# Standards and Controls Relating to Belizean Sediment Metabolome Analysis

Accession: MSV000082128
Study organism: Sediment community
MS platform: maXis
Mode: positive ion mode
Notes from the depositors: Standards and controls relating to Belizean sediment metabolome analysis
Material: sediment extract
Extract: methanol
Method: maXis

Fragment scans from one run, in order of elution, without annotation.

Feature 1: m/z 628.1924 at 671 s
x <- c(355.0679, 371.0998, 223.0619, 299.0620, 225.0419, 372.1000, 285.0093, 356.0736, 445.1118, 266.9986, 297.0796, 149.0425, 281.0531, 373.1011, 207.0331, 226.0411, 341.0236, 359.0295, 281.0891, 141.1666, 582.4528, 167.0592)
relInt <- c(100, 79, 67, 53, 51, 32, 30, 30, 30, 25, 22, 21, 21, 21, 17, 16, 12, 9, 8, 8, 8, 7)

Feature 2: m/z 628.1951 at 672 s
x <- c(371.1001, 299.0613, 372.0975, 223.0617, 207.0317, 359.0265, 356.0744, 373.0950, 225.0429, 355.0680, 187.1028, 266.9961, 445.1156, 281.0513, 285.0018, 283.0245, 297.0774, 300.0649, 282.0460, 374.1072, 361.0187, 135.1160)
relInt <- c(100, 33, 29, 22, 19, 17, 17, 16, 15, 13, 12, 11, 11, 10, 10, 10, 10, 10, 9, 8, 8, 8)

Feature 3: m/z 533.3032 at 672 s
x <- c(263.1803, 411.2652, 157.1002, 119.0833, 133.0621, 264.1814, 412.2704, 158.1030, 261.1657, 108.0812, 129.0674, 120.0897, 117.0671, 530.4709, 366.6595, 531.3452, 234.1689, 496.3214, 531.5090, 265.1183, 464.2038, 217.1010)
relInt <- c(100, 93, 89, 69, 33, 23, 19, 19, 15, 14, 14, 12, 10, 10, 10, 10, 9, 9, 8, 8, 7, 7)

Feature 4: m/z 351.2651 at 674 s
x <- c(98.9821, 116.9922, 211.1061, 190.9080, 127.0861, 75.0237, 349.2900, 308.8676, 349.3405, 77.0012, 331.3349, 239.1435, 213.2007, 326.2643, 351.2657, 99.9846, 118.9958, 331.2987)
relInt <- c(100, 23, 14, 12, 11, 10, 10, 9, 9, 8, 8, 8, 7, 7, 7, 7, 6, 5)

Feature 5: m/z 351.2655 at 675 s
x <- c(349.3465, 98.9839, 97.0992, 121.1012, 331.2994, 348.7479, 111.0804, 261.2610, 85.0635, 95.0859, 286.0722, 289.2905, 313.2590, 83.0183, 349.1972, 177.1651, 267.0885, 179.1720, 194.1475, 266.2004, 290.0998, 313.2957)
relInt <- c(100, 68, 23, 19, 16, 14, 14, 12, 11, 11, 10, 10, 9, 8, 8, 8, 7, 7, 6, 6, 6, 6)

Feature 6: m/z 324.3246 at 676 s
x <- c(285.2770, 303.2936, 303.2666, 283.2597, 307.2964, 98.9838, 285.2424, 312.1510, 137.1292, 191.1831, 163.1484, 125.0938, 151.1456, 244.0710, 286.2781, 324.3202, 201.1946, 267.2709, 262.9161)
relInt <- c(100, 18, 16, 14, 13, 12, 12, 12, 12, 12, 11, 10, 10, 10, 10, 9, 9, 7, 6)

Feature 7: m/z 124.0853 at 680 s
x <- c(124.0854, 100.0159)
relInt <- c(100, 5)

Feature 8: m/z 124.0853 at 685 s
x <- c(124.0851, 123.0878, 124.0648, 124.0390)
relInt <- c(100, 19, 11, 5)

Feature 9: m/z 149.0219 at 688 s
x <- c(149.0215, 121.0274, 128.0159)
relInt <- c(100, 13, 8)

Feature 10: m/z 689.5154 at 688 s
x <- c(689.5145, 115.0742, 687.4999, 100.0859, 117.0877, 184.1223, 108.0823, 233.1779, 414.2952, 460.3093, 360.2463, 511.2676, 175.1208, 227.1905, 317.1534, 103.0745, 157.0982, 164.9165, 413.2550, 227.0789, 313.1954, 393.1555)
relInt <- c(100, 9, 8, 7, 6, 5, 5, 5, 5, 5, 5, 5, 5, 5, 5, 4, 4, 4, 4, 4, 4, 4)

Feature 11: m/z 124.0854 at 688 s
x <- c(124.0856, 83.0573, 122.0848)
relInt <- c(100, 10, 4)

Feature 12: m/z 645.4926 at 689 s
x <- c(645.4922, 262.1777, 543.3195, 408.2755, 532.3551, 643.4893, 477.6736, 389.9845, 485.8094, 117.0911, 159.1215, 203.1458, 277.1854, 80.9469, 533.6425, 87.0421, 483.3623, 596.9927, 99.0828, 120.0485, 439.9782, 623.0687)
relInt <- c(100, 6, 5, 4, 4, 4, 4, 4, 4, 4, 4, 3, 3, 3, 3, 3, 3, 3, 3, 3, 3, 3)

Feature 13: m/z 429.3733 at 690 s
x <- c(429.3743, 247.1639, 81.0674, 315.3014, 97.0670, 275.2036, 413.3738, 225.1624, 172.1205, 97.1043, 122.1044, 406.7591, 173.1488, 117.0863, 246.1370, 336.1458, 404.9174, 133.0795, 149.1328, 262.8266, 162.1024, 256.7983)
relInt <- c(100, 12, 9, 9, 9, 9, 9, 8, 7, 7, 7, 7, 7, 7, 6, 6, 6, 6, 6, 6, 6, 6)

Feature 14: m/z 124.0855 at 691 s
x <- c(124.0855, 105.0314)
relInt <- c(100, 6)

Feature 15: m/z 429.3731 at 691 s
x <- c(429.3727, 117.0693, 289.2127, 166.0923, 409.7383, 133.1004, 134.1081, 141.1613, 115.0793, 123.1170, 97.0611, 159.1180, 243.1724, 175.1180, 177.1240, 80.9460, 221.1303, 240.9654, 336.3259, 181.1225, 273.1077, 383.3837)
relInt <- c(100, 12, 11, 9, 9, 8, 8, 8, 7, 7, 7, 7, 7, 7, 7, 6, 6, 6, 6, 6, 6, 6)

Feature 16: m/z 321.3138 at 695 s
x <- c(321.3155, 83.0837, 111.1140, 303.3076, 319.2473, 95.0817, 165.1626, 123.1145, 109.0980, 223.1987, 301.2790, 319.2162)
relInt <- c(100, 16, 10, 9, 5, 4, 4, 4, 4, 4, 3, 3)

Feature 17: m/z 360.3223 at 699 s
x <- c(360.3258, 195.0177, 250.1029, 305.2603, 248.2080, 184.2122, 171.1399, 340.3492, 318.9539, 321.9927)
relInt <- c(100, 12, 10, 10, 9, 7, 6, 6, 5, 5)

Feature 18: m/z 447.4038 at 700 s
x <- c(447.4062, 197.2241, 313.3093, 255.2663, 117.0881, 113.1308, 141.1596, 85.0988, 99.1180, 256.2702, 198.2270, 445.3415, 103.0780, 127.1420, 445.3113, 175.1344, 102.0977, 193.1444, 213.2220, 371.3482, 125.1334, 314.3088)
relInt <- c(100, 91, 52, 45, 23, 22, 19, 17, 15, 14, 13, 10, 9, 9, 9, 8, 7, 7, 7, 6, 6, 6)

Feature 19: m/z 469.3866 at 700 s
x <- c(469.3881, 467.3737, 447.3108, 249.9728, 137.0947, 95.0859, 429.3040, 466.4685, 96.9077, 394.2661, 111.0443, 130.9942, 233.0575, 171.0128, 225.1139, 361.3332, 98.0700, 415.2885, 467.3423, 430.3118, 80.9470, 455.3839)
relInt <- c(100, 11, 10, 9, 8, 8, 7, 7, 6, 6, 6, 6, 6, 6, 6, 6, 5, 5, 5, 5, 4, 4)

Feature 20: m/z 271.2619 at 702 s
x <- c(271.2635, 121.1014, 229.0033, 214.0978, 98.1054, 247.8486, 159.0536, 83.0508, 123.1193, 160.0161, 219.2165, 137.1280)
relInt <- c(100, 17, 12, 11, 10, 10, 10, 8, 8, 6, 6, 5)

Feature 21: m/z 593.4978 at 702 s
x <- c(285.2794, 227.2336, 85.0984, 169.1925, 99.1134, 175.1310, 228.2392, 593.4963, 127.1432, 393.2927, 89.0588, 101.0934, 129.0663, 233.1782, 446.8957, 579.4686, 499.3255, 87.0488, 204.1254, 282.1525, 133.0659, 258.8188)
relInt <- c(100, 91, 62, 32, 30, 24, 24, 18, 16, 16, 14, 12, 12, 12, 12, 12, 12, 10, 10, 10, 10, 10)

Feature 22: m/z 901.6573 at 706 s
x <- c(901.6646, 173.1208, 125.0316, 899.6809, 260.1884, 881.9404, 78.0553, 234.8405, 273.1783, 495.7018, 897.7127, 175.1295, 219.1578, 880.6042, 898.6101, 199.1434, 393.1651, 788.4407, 876.9305, 421.2967, 898.7006, 326.9883)
relInt <- c(100, 10, 6, 6, 5, 5, 5, 5, 5, 5, 5, 5, 5, 4, 4, 4, 4, 4, 4, 4, 4, 4)

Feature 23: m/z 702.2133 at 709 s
x <- c(371.1001, 223.0634, 445.1218, 355.0679, 372.1039, 299.0621, 297.0832, 429.0876, 225.0442, 281.0488, 285.0096, 446.1220, 373.0940, 117.0902, 359.0245, 298.0804, 356.0663, 207.0330, 300.0565, 430.0918, 447.1143, 108.0834)
relInt <- c(100, 62, 55, 45, 36, 34, 30, 30, 28, 23, 23, 21, 21, 19, 19, 16, 12, 12, 11, 11, 10, 9)

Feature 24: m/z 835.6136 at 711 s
x <- c(835.6115, 195.1456, 255.2362, 175.1329, 291.2155, 145.0997, 117.0895, 233.1754, 367.2678, 833.5834, 227.2082, 173.1215, 311.1800, 422.8770, 679.4787, 831.6301, 336.2068, 554.3954, 197.1438, 795.5534, 541.3956, 155.1071)
relInt <- c(100, 11, 9, 9, 8, 8, 8, 8, 7, 7, 6, 6, 5, 5, 5, 5, 5, 5, 5, 5, 5, 4)

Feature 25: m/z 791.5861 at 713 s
x <- c(791.5873, 775.4973, 621.4018, 101.0887, 184.0739, 789.2764, 233.1751, 547.3701, 115.0821, 145.1080, 187.1262, 258.8326, 283.2816, 788.8707, 467.7227, 481.2387, 787.6177, 80.9456, 101.0714, 103.0740, 616.2918, 281.2027)
relInt <- c(100, 8, 6, 6, 6, 5, 5, 5, 5, 5, 4, 4, 4, 4, 4, 4, 4, 4, 4, 4, 4, 4)

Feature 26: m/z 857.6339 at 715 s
x <- c(857.6327, 441.2937, 601.3902, 227.2037, 103.0723, 228.2028, 81.0289, 159.1378, 838.9447, 853.6786, 853.7245, 336.2960, 255.2242, 854.8461, 855.6837, 201.1270, 255.1894, 659.6734, 826.2366, 251.1700, 438.1839, 184.0670)
relInt <- c(100, 8, 3, 3, 2, 2, 2, 2, 2, 2, 2, 2, 1, 1, 1, 1, 1, 1, 1, 1, 1, 1)

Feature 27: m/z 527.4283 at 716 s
x <- c(527.4266, 524.3610, 524.8648, 525.3622, 283.2603, 175.1416, 226.0258, 147.0882, 524.6040, 151.1520, 419.1487, 113.1337, 128.9706, 525.4335, 145.0927, 452.4550, 200.8610, 370.0764, 525.5308, 138.9042, 190.9013, 413.3361)
relInt <- c(100, 12, 7, 6, 6, 5, 4, 4, 4, 4, 4, 4, 4, 4, 3, 3, 3, 3, 3, 3, 3, 3)

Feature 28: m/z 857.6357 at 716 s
x <- c(857.6326, 441.2993, 442.3087, 199.1751, 227.1965, 441.3384, 505.3364, 707.4832, 157.1289, 697.7637, 255.2356, 435.3328, 284.2675, 199.1555, 81.0363, 101.0699, 823.5981, 108.0825, 123.0715, 226.2294, 853.6910, 179.1086)
relInt <- c(100, 10, 6, 2, 2, 2, 2, 2, 2, 1, 1, 1, 1, 1, 1, 1, 1, 1, 1, 1, 1, 1)

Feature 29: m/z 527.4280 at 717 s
x <- c(527.4261, 524.3621, 525.4115, 525.3732, 110.0697, 524.8500, 500.7374, 143.0878, 199.1218, 291.7019, 525.4508, 233.1326, 287.1775, 376.3071, 371.2135, 85.0578, 307.9530, 525.5021, 222.8838, 250.8081, 150.0806, 298.3135)
relInt <- c(100, 17, 10, 10, 7, 7, 7, 6, 6, 6, 6, 6, 6, 5, 5, 5, 5, 5, 5, 5, 4, 4)

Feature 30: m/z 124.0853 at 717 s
x <- c(124.0856, 123.0896, 123.0661)
relInt <- c(100, 21, 5)

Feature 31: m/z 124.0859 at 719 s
x <- c(124.0857, 123.0913, 123.0430)
relInt <- c(100, 18, 6)

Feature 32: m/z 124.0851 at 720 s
x <- c(124.0877, 123.0909)
relInt <- c(100, 14)

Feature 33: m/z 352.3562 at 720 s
x <- c(352.3583, 335.3284, 177.0695, 241.2424, 268.3004, 240.2421, 269.2700, 348.2402, 95.0869, 198.1834, 317.3210, 97.0631, 350.3087, 202.9489, 112.0798, 238.2330, 336.6796, 213.2201, 181.0016, 276.9574, 158.9207, 85.0971)
relInt <- c(100, 10, 7, 6, 6, 6, 6, 6, 5, 5, 5, 5, 5, 5, 5, 5, 5, 4, 4, 4, 4, 4)

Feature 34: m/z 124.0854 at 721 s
x <- c(124.0860, 124.0369, 123.0911)
relInt <- c(100, 12, 4)

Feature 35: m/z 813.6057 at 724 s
x <- c(813.6031, 87.0427, 585.3914, 147.1004, 810.5449, 117.0905, 349.8961, 441.2879, 711.8693, 675.4495, 131.0641, 383.1657, 715.4967, 127.1462, 457.2857, 593.3310, 184.0770, 337.1301, 629.3434, 113.0587, 614.4154, 642.5642)
relInt <- c(100, 5, 4, 4, 3, 3, 3, 3, 3, 3, 2, 2, 2, 2, 2, 2, 2, 2, 2, 2, 2, 2)

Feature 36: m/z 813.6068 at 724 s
x <- c(813.6082, 811.5304, 642.5220, 585.3889, 810.6303, 131.0912, 809.6511, 101.0692, 117.0698, 442.3082, 152.1066, 233.1700, 331.2006, 578.2177, 614.4363, 725.8207, 256.1640, 283.1342, 149.0439, 497.1034, 810.2155, 143.0280)
relInt <- c(100, 2, 2, 2, 2, 2, 2, 2, 2, 2, 2, 2, 2, 2, 2, 2, 1, 1, 1, 1, 1, 1)

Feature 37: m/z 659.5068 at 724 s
x <- c(659.5021, 117.0883, 173.1122, 166.1287, 657.4851, 656.4448, 656.5388, 177.1060, 87.0444, 233.1693, 116.0799, 80.0517, 214.1365, 194.0168, 89.0576, 621.4097, 99.0808, 115.0737, 211.1296, 368.7282, 161.1174, 381.7467)
relInt <- c(100, 11, 8, 8, 7, 6, 6, 6, 5, 5, 5, 5, 5, 4, 4, 4, 4, 4, 4, 4, 4, 4)

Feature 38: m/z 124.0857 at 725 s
x <- c(124.0852, 108.0425, 84.0405)
relInt <- c(100, 4, 3)

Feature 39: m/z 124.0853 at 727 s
x <- c(124.0855, 123.0925, 123.0730, 124.0594)
relInt <- c(100, 13, 5, 3)

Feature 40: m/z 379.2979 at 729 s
x <- c(98.9840, 239.1426, 116.9903, 358.2095, 239.1166, 109.0992, 178.0498, 277.2139, 334.8421, 125.1328, 215.1799, 240.1437, 338.1687, 354.1058, 214.9053, 299.2278, 80.9664, 203.0810)
relInt <- c(100, 17, 15, 9, 8, 7, 7, 6, 6, 6, 6, 6, 6, 6, 5, 4, 4, 4)

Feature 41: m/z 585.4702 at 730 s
x <- c(585.4664, 200.8482, 583.4536, 583.4905, 564.5382, 380.2368, 477.2908, 556.4155, 247.8264, 438.2836, 189.0770, 184.8785, 312.1190, 242.9720, 541.0829, 460.6771, 511.3431, 569.5573, 175.1282, 561.3814, 203.1055, 217.9987)
relInt <- c(100, 5, 5, 4, 4, 4, 4, 4, 4, 4, 3, 3, 3, 3, 3, 3, 3, 3, 3, 3, 3, 3)

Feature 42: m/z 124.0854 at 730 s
x <- c(124.0855, 83.0594)
relInt <- c(100, 6)

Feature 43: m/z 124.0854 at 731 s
x <- c(124.0849, 115.9611)
relInt <- c(100, 3)

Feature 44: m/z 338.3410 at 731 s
x <- c(338.3430, 200.8517, 80.9460, 227.2349, 121.0969, 139.1450, 237.2564, 336.2877, 149.1296, 286.2113, 82.0713, 142.1220, 317.1906, 81.0684, 87.0413, 302.7849, 135.1180, 253.8412, 114.0980, 169.1929, 242.8490, 321.3170)
relInt <- c(100, 13, 12, 12, 11, 11, 11, 11, 11, 10, 9, 9, 9, 9, 9, 9, 8, 8, 8, 8, 8, 8)

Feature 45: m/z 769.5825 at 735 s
x <- c(769.5823, 115.0748, 175.1312, 717.4811, 233.1317, 235.1611, 256.2310, 157.1195, 233.1674, 725.9815, 692.9478, 239.1671, 532.3503, 732.9805, 696.3210, 724.4904, 80.9470, 409.2207, 600.4250, 717.3784, 440.6551, 766.4788)
relInt <- c(100, 2, 2, 2, 1, 1, 1, 1, 1, 1, 1, 1, 1, 1, 1, 1, 1, 1, 1, 1, 1, 1)

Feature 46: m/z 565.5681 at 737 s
x <- c(565.5663, 282.2811, 310.3097, 327.3371, 281.2932, 299.3021, 283.2848, 309.3234, 311.3109, 328.3370, 103.0742, 80.9480, 284.2762, 563.3889, 406.7691, 113.1266, 550.7988, 563.3519, 85.1017, 95.0844, 344.7596, 177.1072)
relInt <- c(100, 57, 51, 21, 15, 13, 11, 10, 9, 5, 4, 4, 4, 4, 3, 3, 3, 3, 3, 3, 2, 2)

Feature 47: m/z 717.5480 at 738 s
x <- c(717.5460, 103.0744, 161.1179, 159.0983, 117.0879, 165.1193, 101.0609, 175.1317, 219.1581, 379.2895, 277.2124, 108.0863, 115.0720, 263.1823, 715.8236, 205.1349, 151.0668, 191.1253, 714.5165, 607.3955, 714.5491, 698.5619)
relInt <- c(100, 16, 11, 9, 9, 8, 8, 8, 8, 8, 7, 7, 6, 6, 6, 6, 5, 5, 5, 5, 4, 4)

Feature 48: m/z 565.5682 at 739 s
x <- c(565.5663, 282.2786, 310.3092, 299.3064, 283.2845, 311.3140, 327.3372, 309.3300, 281.2958, 328.3619, 117.0569, 207.0889, 563.3870, 102.0650, 523.1940, 497.0933, 142.1680, 233.1757, 269.0885, 241.2146, 174.9044, 169.1920)
relInt <- c(100, 84, 72, 27, 22, 20, 14, 14, 12, 6, 6, 4, 4, 3, 3, 3, 3, 3, 3, 3, 2, 2)

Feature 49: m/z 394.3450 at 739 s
x <- c(394.3466, 322.2495, 323.2564, 134.0971, 251.1605, 236.1406, 322.1875, 324.2554, 107.0790, 298.0354, 313.2107, 83.0830, 269.2131, 352.3951, 80.9456, 214.8818, 363.3529, 98.9852, 210.2225, 357.3376, 377.3879, 248.0676)
relInt <- c(100, 19, 7, 5, 3, 2, 2, 2, 1, 1, 1, 1, 1, 1, 1, 1, 1, 1, 1, 1, 1, 1)

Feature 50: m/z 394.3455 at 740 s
x <- c(394.3468, 322.2521, 134.0947, 323.2572, 236.1404, 251.1657, 134.1426, 202.0725, 192.0776, 134.0719, 97.1025, 250.1567, 372.8869, 384.7462, 81.0687, 88.0476, 184.8900, 185.8894, 177.1637, 222.0449, 279.9029, 392.1073)
relInt <- c(100, 17, 12, 7, 4, 3, 2, 2, 2, 2, 2, 2, 2, 2, 1, 1, 1, 1, 1, 1, 1, 1)

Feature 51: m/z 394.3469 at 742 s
x <- c(394.3474, 322.2524, 252.1655, 134.0863, 323.2733, 82.0684, 223.0609, 268.1775, 180.8761, 264.8562, 227.1463, 228.0359, 361.1383, 362.1201, 216.9067, 378.3155, 392.3527, 98.9831, 229.1017, 199.1127, 221.1176, 237.1636)
relInt <- c(100, 55, 15, 14, 12, 11, 11, 10, 10, 9, 9, 9, 9, 9, 8, 8, 8, 8, 8, 7, 7, 7)

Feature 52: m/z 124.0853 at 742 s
x <- c(124.0859, 83.0585, 84.0425)
relInt <- c(100, 5, 5)

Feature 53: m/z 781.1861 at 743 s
x <- c(781.1857, 373.1005, 372.0942, 371.1013, 447.1224, 301.0562, 266.9975, 298.0873, 225.0403, 355.0685, 357.0641, 299.0578, 223.0630, 356.0694, 445.1198, 300.0601, 285.0029, 503.1068, 446.1224, 297.0804, 286.0148, 281.0448)
relInt <- c(100, 22, 16, 14, 13, 13, 12, 12, 12, 10, 9, 9, 8, 8, 8, 8, 8, 8, 7, 7, 7, 6)

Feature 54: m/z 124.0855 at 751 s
x <- c(124.0853, 82.9455)
relInt <- c(100, 3)

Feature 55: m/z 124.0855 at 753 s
x <- c(124.0858, 123.0906, 124.0591, 123.0557)
relInt <- c(100, 12, 3, 2)

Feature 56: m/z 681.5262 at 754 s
x <- c(681.5280, 117.0903, 125.0861, 175.1315, 115.0745, 537.4891, 99.0792, 137.1060, 678.4698, 679.4561, 679.5827, 195.1474, 101.0953, 233.1706, 659.4382, 130.0973, 103.0724, 124.0813, 279.2254, 124.0956, 159.1387, 367.1798)
relInt <- c(100, 8, 8, 7, 6, 6, 6, 5, 5, 5, 5, 5, 4, 4, 4, 4, 4, 3, 3, 3, 3, 3)

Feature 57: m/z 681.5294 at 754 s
x <- c(681.5290, 124.0878, 679.4558, 117.0927, 175.1347, 173.1136, 538.4934, 255.2693, 313.2990, 161.1215, 677.7867, 235.1631, 679.6021, 99.0750, 173.0989, 679.5470, 678.4703, 157.1171, 101.0581, 103.0739, 537.4845, 197.2283)
relInt <- c(100, 7, 6, 5, 4, 3, 3, 3, 3, 3, 3, 3, 3, 2, 2, 2, 2, 2, 2, 2, 2, 2)

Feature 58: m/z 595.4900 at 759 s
x <- c(595.4896, 453.3661, 310.3149, 117.0902, 593.4692, 81.0679, 489.9551, 124.0807, 555.4199, 423.2591, 425.9252, 592.4210, 254.8175, 283.2626, 190.1339, 386.3463, 438.8011, 263.2348, 87.9697, 181.0618, 215.1274, 491.3371)
relInt <- c(100, 4, 4, 3, 3, 3, 3, 3, 3, 3, 3, 3, 3, 2, 2, 2, 2, 2, 2, 2, 2, 2)

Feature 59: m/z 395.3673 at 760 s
x <- c(395.3673, 159.1120, 98.9853, 105.0691, 213.1607, 89.0571, 131.0575, 147.1194, 187.1251, 227.1792, 126.0264, 165.1658, 327.2882, 81.0695, 145.0960, 147.0884, 152.9649, 275.2707, 373.7215, 393.2152, 159.1343, 221.1136)
relInt <- c(100, 18, 14, 12, 12, 10, 10, 10, 10, 10, 9, 9, 9, 8, 8, 8, 8, 8, 8, 8, 8, 8)

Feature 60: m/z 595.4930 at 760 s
x <- c(595.4922, 593.4503, 593.6058, 310.3083, 485.0233, 281.0859, 555.4211, 87.0461, 128.0801, 198.8650, 203.0199, 555.4608, 117.0895, 434.2957, 548.3008, 88.0732, 426.7725, 423.2675, 592.8270, 187.1448, 218.1279, 309.1992)
relInt <- c(100, 4, 4, 4, 4, 4, 4, 4, 3, 3, 3, 3, 3, 3, 3, 3, 3, 3, 3, 3, 3, 2)

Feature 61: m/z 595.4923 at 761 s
x <- c(595.4922, 273.1823, 555.4200, 310.3039, 175.1287, 592.3765, 173.1090, 271.2045, 331.9159, 149.1082, 177.1252, 397.3705, 81.0677, 169.0277, 317.1928, 340.2383, 418.2876, 593.3687, 280.8520, 238.9776, 80.9465, 183.0663)
relInt <- c(100, 8, 7, 6, 6, 6, 5, 5, 5, 5, 5, 5, 4, 4, 4, 4, 4, 4, 4, 4, 4, 4)

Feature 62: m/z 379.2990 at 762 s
x <- c(98.9826, 357.2188, 99.1164, 356.2455, 141.1660, 340.3490, 280.9829, 320.8831, 315.2008, 350.0039, 296.7722, 248.9761, 158.1010, 283.2385, 239.1391, 355.2489, 218.9552, 339.3211, 291.1426)
relInt <- c(100, 15, 14, 14, 13, 12, 10, 10, 9, 9, 9, 8, 8, 7, 7, 7, 5, 5, 5)

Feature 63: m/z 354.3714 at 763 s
x <- c(354.3714, 283.2180, 297.7783, 116.9584, 80.9442, 107.0656, 173.9904, 180.8950, 342.7600, 196.1143, 292.7800, 338.3430, 98.9831, 96.9221, 321.2223, 196.8624, 281.0843)
relInt <- c(100, 5, 4, 4, 4, 4, 4, 4, 4, 3, 3, 3, 3, 3, 3, 2, 2)
